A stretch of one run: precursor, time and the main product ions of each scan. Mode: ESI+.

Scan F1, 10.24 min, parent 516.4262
243.1430 (26.17); 327.3087 (49.12); 355.0934 (85.50); 379.6815 (8.30); 430.9526 (14.97); 447.8739 (72.85); 448.7701 (47.63); 460.0567 (10.83); 469.9132 (41.53); 471.4098 (8.82); 481.3657 (100.00); 493.9106 (22.62); 498.2263 (11.30); 499.2676 (55.76)

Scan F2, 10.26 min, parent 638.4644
163.0039 (8.98); 339.1364 (23.62); 341.2607 (100.00); 355.3708 (10.86); 365.2386 (60.35); 367.2977 (23.07); 463.5578 (11.67); 569.8785 (12.40); 570.5758 (15.77); 575.4607 (26.49); 603.4971 (50.93); 620.4250 (15.04); 621.3466 (69.38); 623.2944 (17.55)

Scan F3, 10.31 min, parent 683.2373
383.1551 (100.00); 409.1816 (35.01); 439.1403 (3.97); 442.1391 (3.74); 490.4546 (2.32); 493.3365 (50.39); 494.5545 (7.84); 546.8045 (14.93); 549.5026 (7.38); 577.5593 (36.43); 598.5819 (4.67); 600.9607 (4.40); 620.5902 (6.04); 665.4165 (17.85)

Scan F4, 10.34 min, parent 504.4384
221.1311 (7.07); 280.9732 (52.00); 281.9318 (66.36); 299.8679 (6.60); 328.2671 (7.51); 341.1698 (20.67); 342.3640 (16.56); 343.2797 (51.95); 360.1956 (7.59); 416.0388 (5.83); 435.7535 (29.00); 459.1794 (5.72); 469.3924 (11.73); 486.3184 (100.00)

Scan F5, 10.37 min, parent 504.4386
221.1751 (21.81); 222.2248 (7.16); 280.9320 (100.00); 282.0514 (73.49); 298.8731 (19.70); 341.2639 (13.92); 342.2205 (16.00); 343.2934 (27.10); 353.8165 (7.17); 367.8625 (6.95); 415.9906 (24.05); 435.8681 (10.44); 436.8832 (24.80); 486.4168 (82.81)

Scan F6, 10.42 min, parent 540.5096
210.1248 (5.46); 225.1402 (5.39); 228.2247 (7.11); 241.0819 (10.18); 283.0701 (66.55); 284.2636 (28.47); 404.0349 (11.85); 404.9366 (23.27); 472.0013 (17.09); 472.7968 (37.33); 496.4971 (6.68); 505.2857 (25.44); 506.8626 (16.92); 522.8159 (100.00)

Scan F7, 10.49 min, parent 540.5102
197.0381 (13.51); 266.2061 (29.25); 283.1521 (63.62); 284.1340 (54.39); 285.0893 (11.74); 389.9879 (14.26); 404.8336 (48.63); 472.0072 (8.81); 472.6954 (87.40); 482.0363 (32.47); 505.3978 (17.98); 506.7219 (15.21); 522.3635 (21.26); 523.0917 (100.00)

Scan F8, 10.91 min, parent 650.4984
163.1076 (34.33); 181.0390 (17.75); 184.1896 (12.37); 219.1793 (47.53); 237.1614 (24.98); 313.2481 (28.88); 331.2889 (42.72); 506.5972 (10.88); 569.6419 (11.22); 582.1353 (22.24); 587.3462 (100.00); 605.3439 (95.75); 632.3734 (47.39); 633.4446 (28.52)

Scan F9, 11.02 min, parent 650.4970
163.1040 (15.75); 181.0467 (10.63); 184.0933 (13.16); 200.9114 (11.98); 231.1828 (12.21); 299.2797 (11.18); 313.3336 (15.31); 331.1352 (17.92); 349.1945 (15.20); 452.7257 (13.56); 573.3004 (12.82); 587.3910 (100.00); 605.1213 (47.53); 632.6798 (29.15)

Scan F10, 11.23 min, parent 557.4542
137.1230 (11.90); 191.1553 (7.45); 205.2305 (4.60); 241.2651 (3.13); 283.1570 (45.95); 301.1570 (17.61); 420.7049 (2.11); 539.3607 (100.00)

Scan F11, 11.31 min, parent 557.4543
137.0981 (10.66); 159.1734 (2.82); 191.1999 (8.26); 205.1725 (4.87); 213.2482 (2.45); 227.1844 (4.26); 241.2725 (2.65); 283.1336 (49.41); 301.1513 (21.63); 420.8965 (2.33); 488.9338 (2.88); 539.3824 (100.00)

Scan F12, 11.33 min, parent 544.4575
257.0909 (11.35); 271.2839 (69.48); 355.1073 (50.68); 361.0000 (13.06); 407.8379 (86.82); 446.1012 (62.11); 470.2727 (11.15); 475.9299 (100.00); 477.0457 (37.38); 486.5947 (31.96); 497.6812 (23.72); 509.4201 (68.41); 525.1837 (65.67); 526.2302 (25.42)

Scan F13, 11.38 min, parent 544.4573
216.2350 (10.63); 264.3172 (100.00); 287.8715 (9.36); 355.3668 (50.44); 364.9535 (7.43); 446.4976 (22.80); 475.8286 (15.69); 476.9096 (12.61); 481.3999 (8.17); 498.5001 (7.84); 515.5023 (12.01); 525.4465 (11.43); 526.1443 (18.59); 527.1121 (27.29)

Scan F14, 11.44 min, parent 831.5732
185.1360 (14.22); 520.6211 (15.41); 521.3419 (45.53); 550.3528 (30.25); 601.5867 (11.96); 645.3624 (16.19); 646.3575 (42.80); 647.4498 (23.86); 672.8556 (11.20); 694.6832 (12.74); 744.5334 (42.58); 763.5652 (21.39); 771.3031 (100.00); 772.4303 (78.42)

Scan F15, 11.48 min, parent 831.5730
502.1370 (11.69); 544.2800 (17.96); 550.5437 (21.40); 551.1746 (26.25); 605.1766 (33.25); 645.5241 (27.47); 646.5463 (55.91); 648.6392 (12.82); 680.6873 (11.83); 744.4050 (35.42); 762.7127 (36.45); 771.5317 (100.00); 772.3809 (46.88); 813.6703 (15.83)

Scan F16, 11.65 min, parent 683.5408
173.1136 (4.28); 199.1764 (4.15); 267.2694 (7.04); 269.2811 (6.73); 285.2038 (11.54); 355.2263 (3.77); 362.1720 (3.94); 364.3248 (64.50); 366.4310 (9.78); 410.5020 (3.41); 556.6353 (3.69); 596.5415 (3.00); 648.3951 (79.25); 666.4456 (100.00)

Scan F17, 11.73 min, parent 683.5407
201.2499 (7.22); 267.1639 (18.37); 283.1795 (3.93); 285.2182 (4.08); 364.3437 (60.69); 366.2394 (7.93); 383.1833 (4.11); 409.0075 (2.48); 409.6834 (3.16); 647.9883 (7.09); 648.5221 (73.00); 665.3624 (2.64); 666.0087 (8.80); 666.5687 (100.00)

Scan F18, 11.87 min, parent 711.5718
364.4171 (62.35); 383.3986 (10.54); 411.1359 (19.93); 412.3361 (47.07); 437.5362 (20.17); 438.4438 (65.87); 440.3903 (30.27); 575.1086 (30.42); 578.6307 (43.51); 643.6279 (21.36); 648.5928 (100.00); 652.4696 (24.56); 666.5432 (53.71); 694.5569 (29.25)

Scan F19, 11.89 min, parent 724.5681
425.3538 (59.38); 451.3810 (100.00); 453.4305 (16.38); 465.3976 (9.32); 479.3093 (24.23); 538.3140 (5.66); 549.5900 (4.62); 577.5746 (68.99); 588.5259 (6.37); 619.5428 (5.70); 679.2583 (18.10); 706.3593 (6.87); 707.7290 (4.66); 715.0458 (4.08)

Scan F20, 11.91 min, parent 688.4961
325.3075 (27.56); 343.0880 (2.91); 355.0889 (4.34); 357.0489 (4.17); 371.0835 (2.40); 386.2106 (100.00); 430.9489 (4.59); 432.8143 (2.43); 547.0034 (2.37); 547.6294 (11.60); 627.8851 (3.37); 630.4401 (2.23); 634.5526 (2.09); 670.7302 (6.40)

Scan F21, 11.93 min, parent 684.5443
197.2521 (5.54); 267.1991 (11.33); 268.3132 (10.67); 281.3244 (6.38); 285.2981 (8.53); 340.9728 (28.91); 355.0049 (21.67); 364.2349 (33.72); 365.2426 (42.46); 411.3065 (13.04); 428.5124 (7.45); 429.0687 (75.83); 649.4058 (98.14); 667.4031 (100.00)

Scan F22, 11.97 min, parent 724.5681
425.3831 (58.15); 427.4428 (6.13); 451.3069 (100.00); 453.4301 (11.44); 465.3133 (4.41); 479.3576 (5.75); 549.5596 (20.19); 577.5645 (32.50); 655.8639 (4.76); 660.7335 (4.57); 679.6731 (12.09); 688.1378 (3.62); 688.7217 (5.04); 707.5359 (11.04)

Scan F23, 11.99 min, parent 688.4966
325.2856 (49.05); 355.0721 (3.59); 370.9351 (2.48); 372.1184 (3.99); 373.0988 (3.67); 385.3369 (3.45); 386.2219 (100.00); 431.0577 (6.32); 432.1469 (2.87); 547.4617 (22.24)

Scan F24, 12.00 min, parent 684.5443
267.1747 (9.80); 268.2443 (5.02); 281.1505 (4.77); 285.2297 (5.22); 341.0797 (27.20); 355.0709 (23.29); 364.2505 (30.18); 365.2654 (38.21); 411.3513 (8.65); 428.9181 (100.00); 552.3010 (4.27); 649.3974 (78.37); 667.0287 (28.44); 667.5318 (65.38)

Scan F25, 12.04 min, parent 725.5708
325.1813 (2.60); 425.3215 (9.56); 426.3031 (7.29); 451.2980 (14.00); 452.3606 (11.21); 453.3812 (4.42); 550.5030 (7.24); 577.4605 (7.90); 578.6025 (11.07); 666.3811 (100.00); 707.3544 (6.97)

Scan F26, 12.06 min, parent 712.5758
240.9073 (4.37); 325.2682 (3.88); 346.4126 (3.81); 364.4116 (4.74); 365.2785 (5.11); 439.2461 (100.00); 467.0753 (7.41); 551.5450 (25.93); 570.9372 (4.61); 579.5464 (6.70); 649.7303 (3.84); 655.3715 (47.12); 666.7156 (15.03); 667.6100 (8.22)

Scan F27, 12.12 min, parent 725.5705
425.3617 (10.92); 426.4112 (14.69); 451.3944 (19.36); 452.4455 (17.43); 520.4104 (2.82); 542.5669 (3.62); 550.4537 (3.76); 577.4634 (12.05); 578.5547 (12.34); 588.8572 (2.68); 666.4341 (100.00); 690.5161 (2.29); 707.6871 (4.61)

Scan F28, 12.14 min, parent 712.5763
364.3812 (18.97); 365.3650 (13.48); 438.4002 (14.00); 439.2587 (100.00); 467.3891 (29.54); 551.5302 (25.34); 571.4968 (11.25); 576.9019 (9.79); 579.3707 (9.11); 648.6536 (10.49); 649.5183 (32.69); 654.9896 (6.71); 655.5118 (32.25); 667.7256 (7.62)

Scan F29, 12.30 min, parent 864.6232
242.2263 (4.67); 451.0900 (15.91); 560.2819 (6.96); 581.5005 (3.64); 777.4756 (100.00); 779.3636 (2.20); 804.5580 (53.61); 806.5523 (27.27)

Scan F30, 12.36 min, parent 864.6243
498.3143 (4.41); 560.4213 (4.34); 571.4941 (5.25); 594.3259 (5.02); 608.2886 (13.68); 777.4258 (100.00); 779.7717 (3.69); 782.5606 (11.93); 796.5464 (8.21); 804.5819 (51.42); 806.2836 (19.19); 806.8182 (2.29); 820.5951 (3.90); 829.9946 (8.00)

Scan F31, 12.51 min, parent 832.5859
281.0838 (7.91); 355.1454 (19.86); 504.3548 (16.54); 522.5568 (11.90); 550.3447 (25.46); 568.0906 (7.13); 575.5576 (4.37); 647.5828 (7.48); 648.5115 (14.31); 649.6189 (8.48); 768.4272 (4.32); 771.6091 (17.97); 772.4497 (100.00); 773.5341 (47.63)

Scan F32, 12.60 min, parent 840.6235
613.4545 (4.25); 646.5455 (4.67); 657.6760 (13.75); 664.6783 (10.23); 685.4656 (52.39); 720.6361 (13.67); 771.2728 (6.13); 780.4028 (100.00); 781.2458 (42.80); 782.4368 (43.16); 789.4987 (9.36)

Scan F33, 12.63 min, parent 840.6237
270.0909 (2.66); 335.1818 (3.15); 373.4546 (2.69); 685.5485 (35.21); 699.2728 (2.65); 700.3636 (3.03); 720.7728 (8.01); 780.1465 (100.00); 780.8632 (5.32); 781.6335 (11.14); 782.5737 (32.81); 783.7049 (24.27); 811.9596 (8.19)

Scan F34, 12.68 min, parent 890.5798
634.2728 (4.84); 780.7273 (6.07); 792.6364 (7.76); 805.5121 (100.00); 808.4943 (30.40); 822.3109 (49.56); 830.6282 (24.50); 838.7273 (4.97); 844.3220 (11.10)

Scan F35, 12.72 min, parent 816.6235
538.8478 (20.35); 539.4957 (59.33); 543.6730 (7.18); 560.4695 (12.20); 661.5923 (8.34); 675.5075 (100.00); 728.4053 (17.54); 745.3998 (6.80); 753.5446 (98.58); 757.4022 (63.09); 758.3968 (47.88); 759.4517 (7.37); 770.3993 (9.14); 773.7248 (8.91)

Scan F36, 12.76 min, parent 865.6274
560.1450 (4.81); 595.3972 (7.01); 777.6293 (6.99); 778.4479 (45.24); 780.5682 (100.00); 805.4333 (30.79); 807.4317 (26.76)

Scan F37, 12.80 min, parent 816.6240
463.2719 (5.63); 478.3990 (4.62); 539.4169 (40.28); 602.5975 (4.55); 633.9541 (4.74); 661.5980 (11.30); 675.5959 (74.17); 730.5789 (10.05); 753.5437 (100.00); 756.6129 (11.52); 757.4087 (51.27); 758.5385 (36.84); 773.3483 (43.33); 798.8575 (6.27)

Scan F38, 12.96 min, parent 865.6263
427.3209 (4.49); 560.8601 (3.88); 636.6364 (2.45); 677.7748 (3.84); 777.5953 (4.28); 778.1491 (43.80); 778.6774 (41.55); 780.4189 (100.00); 781.0000 (2.13); 797.4935 (4.98); 805.4469 (49.19); 806.0413 (3.30); 807.4847 (25.51); 847.5046 (3.21)

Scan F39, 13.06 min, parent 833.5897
342.0352 (3.43); 355.1316 (2.69); 504.4101 (10.39); 522.3574 (33.81); 523.4733 (6.11); 525.1411 (3.65); 550.2143 (31.10); 551.1260 (6.98); 569.2701 (7.15); 649.4448 (10.90); 650.5392 (11.40); 772.5051 (2.77); 773.4090 (100.00); 774.4360 (90.62)

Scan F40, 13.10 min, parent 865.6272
549.2169 (2.09); 561.0489 (2.11); 765.6731 (2.75); 778.4453 (27.00); 780.4108 (100.00); 797.5085 (5.45); 805.5642 (30.35); 806.3604 (4.53); 807.4871 (18.40); 847.7330 (2.77)

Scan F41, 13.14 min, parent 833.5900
234.0845 (6.51); 283.3179 (3.10); 296.3136 (3.52); 504.3990 (10.63); 505.3735 (9.16); 522.3635 (12.63); 530.4057 (5.43); 548.4113 (5.11); 550.5054 (3.44); 551.3374 (8.51); 773.3730 (50.15); 774.4496 (100.00); 824.2159 (4.53)

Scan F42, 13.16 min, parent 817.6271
230.9523 (4.49); 540.4587 (14.25); 556.1317 (4.80); 558.6364 (3.17); 622.9561 (6.62); 633.5010 (6.04); 675.6151 (8.65); 676.5765 (100.00); 754.5040 (27.81); 757.8394 (8.20); 759.1520 (19.08); 774.2071 (47.90); 774.8577 (8.16); 781.9625 (5.40)

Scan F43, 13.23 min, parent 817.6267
333.4072 (8.68); 366.4518 (11.77); 466.4132 (5.15); 479.3636 (2.70); 539.6174 (19.09); 540.6864 (13.21); 561.4952 (6.34); 639.9091 (2.72); 662.4996 (21.06); 663.5045 (5.86); 676.5121 (100.00); 688.9091 (2.69); 754.4540 (22.73); 774.5004 (22.49)

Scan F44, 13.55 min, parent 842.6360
268.2727 (3.36); 478.4334 (30.83); 502.4972 (10.27); 513.1818 (3.48); 586.3647 (18.92); 590.8622 (9.09); 625.7657 (8.61); 755.5999 (100.00); 780.7759 (6.96); 782.4725 (30.27); 783.5362 (100.00); 784.5709 (36.99); 796.4734 (53.71)

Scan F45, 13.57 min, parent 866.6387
478.4100 (3.62); 543.3636 (2.18); 601.6810 (3.22); 610.2869 (7.93); 781.4700 (100.00); 784.3569 (10.82); 798.2559 (52.69); 798.8108 (27.73); 806.4318 (35.50); 808.5295 (19.01); 820.6412 (13.82)

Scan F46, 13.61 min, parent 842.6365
478.4245 (19.13); 502.5562 (11.10); 572.2250 (4.30); 586.0000 (2.17); 755.3260 (34.35); 771.4092 (3.51); 782.5898 (5.04); 783.5468 (100.00); 784.6040 (47.29); 795.9892 (9.31); 810.6887 (6.14)

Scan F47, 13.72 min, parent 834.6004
208.0164 (27.10); 478.5523 (7.40); 506.4193 (24.37); 524.4739 (12.20); 550.2917 (31.54); 552.3098 (17.65); 649.5264 (35.16); 650.6249 (13.68); 736.6265 (36.77); 747.4342 (64.01); 773.3831 (13.78); 774.4432 (100.00); 775.3723 (82.03); 816.3809 (9.07)

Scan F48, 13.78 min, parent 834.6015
208.0678 (16.36); 355.1043 (5.09); 506.4139 (6.00); 514.1800 (5.20); 524.3522 (7.58); 550.3297 (14.64); 627.3746 (6.48); 649.4297 (40.48); 650.6180 (18.30); 651.5063 (11.10); 747.5264 (28.91); 773.3302 (9.54); 774.4180 (100.00); 775.5360 (58.06)

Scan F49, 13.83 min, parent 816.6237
184.1334 (10.68); 465.9091 (4.21); 504.3167 (10.88); 533.9634 (11.73); 560.5455 (5.13); 661.6860 (25.10); 675.4456 (100.00); 716.3636 (4.57); 753.0427 (9.25); 757.3072 (45.68); 757.9944 (29.49); 758.6795 (9.83); 773.4611 (98.78); 799.4971 (8.94)

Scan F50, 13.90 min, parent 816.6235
183.9545 (4.49); 497.0419 (3.44); 630.5984 (4.72); 661.0532 (5.41); 674.6896 (3.92); 675.4189 (100.00); 676.0275 (5.57); 743.3251 (4.20); 753.6442 (9.12); 756.0000 (2.20); 757.2123 (17.81); 757.7690 (3.98); 773.5873 (24.72)

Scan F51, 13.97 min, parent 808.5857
184.0595 (100.00); 526.3091 (2.43); 624.4653 (4.89); 625.4432 (2.28); 652.4678 (4.25); 747.2404 (2.68); 748.3394 (36.16); 749.4518 (17.46)

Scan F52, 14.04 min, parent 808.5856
184.0633 (100.00); 624.4269 (6.54); 625.5643 (3.90); 652.4294 (6.18); 653.4838 (2.20); 747.4122 (4.85); 748.3957 (51.61); 749.3853 (19.80)

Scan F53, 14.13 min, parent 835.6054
208.0662 (15.99); 506.3716 (12.88); 507.2697 (8.06); 524.4039 (21.31); 550.4561 (46.14); 627.4689 (7.62); 649.4841 (14.45); 650.5166 (32.37); 651.6671 (18.92); 748.4420 (17.11); 774.2925 (16.87); 775.3744 (100.00); 776.4901 (52.34); 817.3156 (6.56)

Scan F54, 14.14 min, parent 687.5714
267.2518 (3.91); 269.1943 (7.84); 285.2803 (4.34); 287.3272 (5.69); 337.2638 (9.66); 351.1252 (45.04); 359.3046 (6.47); 364.3091 (5.82); 366.2624 (66.85); 368.3311 (12.28); 407.2257 (10.99); 573.5358 (4.76); 652.3972 (70.26); 670.4058 (100.00)

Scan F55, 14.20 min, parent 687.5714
271.1937 (2.42); 285.2262 (3.40); 287.2883 (5.64); 337.3569 (6.24); 351.1275 (42.68); 359.3099 (8.66); 364.3674 (2.22); 366.2246 (57.81); 368.3621 (7.34); 407.2989 (10.40); 432.0278 (2.44); 573.4980 (4.33); 652.4480 (63.18); 670.4288 (100.00)

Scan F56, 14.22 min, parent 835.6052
208.0549 (14.10); 506.2775 (10.60); 524.3635 (26.27); 550.3851 (30.52); 568.3904 (5.73); 649.5458 (11.08); 650.5369 (17.36); 651.6149 (10.19); 652.4943 (6.35); 747.3401 (9.44); 748.3550 (11.17); 774.4926 (17.48); 775.4362 (100.00); 776.4915 (36.06)

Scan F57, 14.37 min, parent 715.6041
231.1359 (18.58); 267.2770 (10.38); 285.1872 (8.04); 287.2230 (9.44); 366.3587 (100.00); 368.2945 (20.80); 487.4510 (6.43); 540.5530 (6.34); 553.5516 (9.78); 573.4568 (9.77); 578.5189 (9.36); 652.4664 (59.03); 655.5573 (6.51); 670.7077 (98.63)

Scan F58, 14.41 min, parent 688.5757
337.3547 (8.76); 338.3353 (13.24); 351.0808 (91.26); 352.1689 (100.00); 359.2988 (16.00); 360.2520 (17.85); 366.2374 (31.84); 367.2473 (39.26); 407.1495 (23.71); 408.2437 (34.94); 430.9525 (9.45); 432.8667 (9.90); 653.5660 (68.31); 671.4034 (84.57)

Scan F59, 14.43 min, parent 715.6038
212.8702 (4.00); 273.2657 (4.53); 287.2209 (21.35); 358.1399 (5.20); 366.2853 (56.69); 368.4406 (7.38); 378.2325 (7.13); 435.4577 (4.68); 441.3506 (5.82); 573.4045 (6.22); 600.3272 (3.44); 647.4554 (8.07); 652.3563 (84.38); 670.4893 (100.00)

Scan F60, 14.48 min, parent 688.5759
337.2507 (14.89); 338.3500 (20.75); 351.1623 (100.00); 352.2286 (87.35); 359.1772 (31.88); 360.2764 (9.97); 366.2709 (22.29); 367.3295 (35.28); 369.2600 (6.30); 386.4486 (6.81); 407.2496 (30.49); 408.3082 (33.84); 653.4689 (52.29); 671.4455 (82.13)

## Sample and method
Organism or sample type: Mus musculus
Acquired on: LTQ-FT Thermo Scientific
This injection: method: phospholipid positive mode LC-MS, FT-ICR; material: hepatocyte lipid droplets; treatment: fed normal chow diet; genotype: wild type
Title: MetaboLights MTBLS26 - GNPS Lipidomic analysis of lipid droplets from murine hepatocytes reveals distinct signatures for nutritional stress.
